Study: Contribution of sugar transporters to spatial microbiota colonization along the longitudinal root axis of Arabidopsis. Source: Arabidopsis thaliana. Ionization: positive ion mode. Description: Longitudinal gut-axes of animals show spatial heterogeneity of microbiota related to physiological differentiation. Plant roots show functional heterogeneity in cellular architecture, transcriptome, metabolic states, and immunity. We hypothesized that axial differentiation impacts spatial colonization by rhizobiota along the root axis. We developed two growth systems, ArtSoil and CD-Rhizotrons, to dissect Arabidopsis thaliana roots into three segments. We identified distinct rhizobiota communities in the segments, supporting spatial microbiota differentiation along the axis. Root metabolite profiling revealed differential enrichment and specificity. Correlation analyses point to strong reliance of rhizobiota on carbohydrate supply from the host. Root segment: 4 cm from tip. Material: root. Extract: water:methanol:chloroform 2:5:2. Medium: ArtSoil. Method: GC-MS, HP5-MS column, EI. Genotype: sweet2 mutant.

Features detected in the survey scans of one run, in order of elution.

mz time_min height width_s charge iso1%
292.0 14.91 1.9e3 2 - -
376.1 14.91 1.9e3 2 1 41
246.1 14.91 1.7e3 2 - -
302.1 14.91 1.5e3 2 - -
337.1 14.91 1.5e3 2 - -
344.1 14.91 1.4e3 2 - -
216.0 14.91 1.4e3 2 - -
300.1 14.91 1.4e3 4 - -
247.0 14.91 1.3e3 2 - -
232.0 14.91 1.3e3 3 - -
67.0 14.92 1.3e3 2 - -
202.0 14.93 3.1e3 2 - -
328.0 14.93 1.6e3 2 - -
179.0 14.95 1.6e3 2 - -
280.1 14.95 1.8e3 2 - -
220.0 14.95 1.3e3 2 - -
157.0 14.97 2.7e3 2 - -
390.1 14.97 1.4e3 2 - -
245.1 14.97 2.4e3 2 - -
299.2 14.97 1.8e3 2 - -
244.0 15.01 4.2e3 2 - -
205.0 15.01 5.0e3 2 1 23
319.1 15.02 2.5e3 2 - -
204.1 15.03 2.5e3 2 - -
333.1 15.08 3.2e3 2 1 32
319.1 15.08 2.9e3 2 1 29
205.0 15.08 2.6e3 5 - -
160.0 15.08 1.3e3 2 - -
332.1 15.09 4.2e3 2 - -
218.1 15.11 1.7e3 2 - -
475.0 15.13 1.6e3 2 1 41
429.1 15.13 1.0e4 2 1 45
503.1 15.13 9.3e3 2 1 49
341.0 15.13 7.3e3 2 1 33
295.0 15.13 2.8e3 2 - -
267.0 15.13 2.8e3 2 1 30
400.9 15.13 1.7e3 2 - -
265.0 15.13 1.7e3 2 1 30
417.0 15.13 1.6e3 2 1 31
355.1 15.13 1.0e4 2 1 33
